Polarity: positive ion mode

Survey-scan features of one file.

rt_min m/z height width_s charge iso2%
17.43 772.608 2.9e2 4 - -
17.43 476.422 2.4e2 13 - -
17.43 498.502 2.1e2 3 1 -
17.44 628.573 2.8e2 10 - -
17.45 728.591 3.7e2 5 1 -
17.45 424.384 2.2e2 29 - -
17.45 792.562 5.2e3 3 1 14
17.45 797.516 1.4e3 4 1 18
17.45 613.486 1.1e3 2 - -
17.45 806.577 9.8e2 4 1 18
17.45 766.512 8.8e2 3 1 -
17.45 862.604 4.6e2 3 1 -
17.45 1567.085 4.3e2 3 1 54
17.45 788.474 3.0e2 4 1 -
17.45 1572.039 2.9e2 2 1 52
17.45 462.406 2.2e2 52 - -
17.45 836.580 2.2e2 3 1 56
17.46 726.478 4.7e2 5 1 -
17.46 748.447 4.1e2 4 - -
17.46 813.489 3.1e2 2 1 -
17.46 686.450 2.9e2 3 - -
17.46 615.524 2.8e2 5 - -
17.46 603.565 2.3e2 9 - -
17.46 843.559 2.1e2 3 - -
17.47 684.587 4.2e2 3 1 -
17.47 605.578 2.6e2 38 - -
17.47 511.501 2.4e2 69 - -
17.48 640.555 3.7e2 4 1 -
17.48 633.605 2.3e2 23 - -
17.49 573.496 2.8e2 4 - -
17.49 664.669 2.7e2 29 - -
17.49 654.593 2.5e2 13 - -
17.50 577.547 3.0e2 40 - -
17.50 621.611 2.7e2 23 - -
17.50 603.558 2.3e2 40 - -
17.50 567.560 2.3e2 4 - -
17.50 637.642 2.2e2 13 - -
17.50 622.623 4.7e2 54 - -
17.50 614.539 4.0e2 17 - -
17.50 674.653 2.6e2 67 1 -
17.50 556.473 2.3e2 5 - -
17.50 649.640 2.2e2 20 - -
17.51 563.528 3.1e2 33 - -
17.51 482.467 2.9e2 4 - -
17.51 596.508 2.6e2 5 - -
17.51 615.534 2.3e2 8 - -
17.52 484.393 3.3e2 28 - -
17.52 557.466 2.4e2 10 - -
17.54 539.535 2.4e2 5 - -
17.55 552.545 5.8e2 16 - -
17.55 508.484 5.0e2 17 - -
17.55 498.500 2.5e2 15 - -
17.55 559.487 2.2e2 5 - -
17.56 678.683 2.1e2 43 - -
17.56 438.406 2.4e2 6 - -
17.56 626.570 2.1e2 3 - -
17.57 478.439 3.3e2 95 - -
17.57 531.459 2.7e2 44 - -
17.58 624.639 3.3e2 37 - -
17.59 670.598 3.0e2 18 - -
17.59 529.441 2.4e2 6 - -
17.59 556.469 2.2e2 5 - -
17.59 567.566 2.2e2 5 - -
17.60 482.461 3.4e2 7 - -
17.60 533.482 2.7e2 38 - -
17.61 146.985 3.7e2 17 - -
17.61 531.448 3.1e2 6 - -
17.61 103.960 2.5e2 10 - -
17.61 401.292 2.5e2 20 - -
17.63 568.576 3.7e2 21 - -
17.63 505.445 2.3e2 4 - -
17.64 445.329 2.9e2 8 - -
17.64 487.395 2.1e2 56 - -
17.64 598.524 2.1e2 10 - -
17.66 699.507 3.7e2 6 - -
17.66 584.506 2.4e2 20 - -
17.67 636.638 4.2e2 89 1 -
17.67 572.511 3.1e2 2 - -
17.67 585.495 2.2e2 6 - -
17.68 595.598 2.4e2 11 - -
17.69 547.496 3.1e2 28 - -
17.69 468.448 2.9e2 9 - -
17.69 491.432 2.7e2 20 - -
17.69 633.609 2.2e2 8 - -
17.70 496.481 3.8e2 14 - -
17.70 480.453 3.6e2 18 - -
17.70 573.495 2.6e2 4 - -
17.70 581.583 2.4e2 19 - -
17.70 557.477 2.3e2 10 - -
17.70 612.543 2.1e2 4 - -
17.71 528.433 3.4e2 20 - -
17.71 493.451 2.8e2 36 - -
17.71 539.532 2.7e2 12 - -
17.71 591.562 2.6e2 24 - -
17.71 623.626 2.3e2 15 - -
17.71 640.570 2.1e2 11 - -
17.72 549.514 3.2e2 38 - -
17.72 521.482 3.2e2 79 - -
17.72 509.475 3.1e2 5 - -
17.72 410.363 3.0e2 32 - -
17.72 556.478 2.7e2 12 - -
17.72 628.568 2.7e2 14 - -
17.72 465.417 2.7e2 107 - -
17.72 475.402 2.6e2 25 - -
17.72 607.592 2.6e2 12 - -
17.72 575.528 2.6e2 7 - -
17.72 619.590 2.4e2 14 - -
17.72 535.496 3.1e2 4 - -
17.72 464.423 2.9e2 54 - -
17.72 529.446 2.9e2 7 - -
17.72 533.480 2.8e2 9 - -
17.72 476.421 2.5e2 19 - -
17.72 571.486 2.5e2 24 - -
17.72 598.531 2.3e2 6 - -
17.72 545.480 2.3e2 38 - -
17.72 543.456 2.3e2 4 - -
17.72 502.440 2.1e2 189 - -
17.72 453.417 2.1e2 20 - -
17.73 542.459 2.7e2 13 - -
17.73 626.561 2.4e2 9 - -
17.73 511.497 2.1e2 18 - -
17.74 537.515 3.0e2 12 - -
17.74 490.438 2.8e2 25 - -
17.75 454.409 3.8e2 4 - -
17.75 452.419 2.9e2 50 - -
17.75 503.431 2.4e2 13 - -
17.76 551.531 3.2e2 38 - -
17.76 509.482 3.0e2 6 - -
17.76 507.466 2.9e2 18 - -
17.76 495.464 2.6e2 25 - -
17.76 635.627 2.3e2 19 - -
17.76 561.516 2.3e2 11 - -
17.76 567.564 2.3e2 8 - -
17.76 559.496 2.2e2 23 - -
17.77 492.455 3.8e2 27 - -
17.77 586.524 3.4e2 42 1 -
17.77 600.537 3.2e2 20 - -
17.77 535.500 3.0e2 3 - -
17.77 656.585 2.9e2 10 - -
17.77 525.516 2.8e2 38 - -
17.77 519.465 2.7e2 57 - -
17.77 544.485 2.6e2 3 - -
17.77 479.436 2.6e2 27 - -
17.77 504.453 3.2e2 78 - -
17.77 570.484 3.0e2 4 - -
17.77 523.497 3.0e2 14 - -
17.77 468.452 2.7e2 6 - -
17.77 484.389 2.7e2 9 - -
17.77 463.403 2.6e2 19 - -
17.77 615.527 2.5e2 5 - -
17.77 477.418 2.4e2 68 - -
17.77 489.416 2.4e2 8 - -
17.77 440.361 2.3e2 5 - -
17.77 473.382 2.1e2 25 - -
17.78 662.652 3.2e2 38 - -
17.78 505.451 2.8e2 9 - -
17.78 642.588 2.4e2 5 - -
17.78 481.449 2.4e2 38 - -
17.78 467.431 2.3e2 17 - -
17.78 421.355 2.2e2 33 - -
17.80 486.826 9.8e2 3 1 58
17.80 527.852 7.2e2 3 1 -
17.80 144.984 5.7e2 14 - -
17.80 484.833 2.2e2 3 - -
17.81 490.818 2.0e3 2 1 -
17.81 494.813 1.9e3 2 - -
17.81 453.788 1.6e3 2 - -
17.81 492.823 6.4e2 2 - -
17.81 451.795 4.4e2 2 - -
17.81 445.801 2.5e2 4 - -
17.82 102.512 6.3e2 2 - -
17.82 105.966 4.1e2 3 - -
17.82 103.512 4.0e2 2 - -
17.82 104.511 2.9e2 2 - -
17.82 194.984 2.9e2 2 - -
17.82 107.966 2.6e2 2 - -
17.83 139.929 6.2e2 3 - -
17.83 141.926 5.5e2 3 - -
17.83 305.882 4.1e2 4 - -
17.83 285.862 3.9e2 4 - -
17.83 143.926 3.8e2 3 - -
17.83 326.882 2.4e2 3 - -
17.83 223.997 2.5e2 4 - -
17.83 300.901 2.4e2 5 - -
17.84 158.964 7.8e2 19 - -
17.84 128.957 3.0e2 18 - -
17.84 133.934 2.2e2 3 - -
17.84 180.961 2.1e2 3 - -
17.87 110.021 5.3e2 14 - -
17.87 149.959 3.5e2 11 - -
17.92 182.988 6.9e2 12 - -
17.92 154.994 5.2e2 15 - -
17.93 246.871 2.3e2 5 - -
17.95 111.982 2.1e2 7 - -
17.96 141.958 9.9e2 38 - -
17.96 258.891 4.0e2 16 - -
17.97 113.963 8.6e2 29 - -
17.99 287.893 5.7e2 11 1 -
17.99 246.869 3.1e2 10 - -
18.01 130.971 4.1e2 20 - -
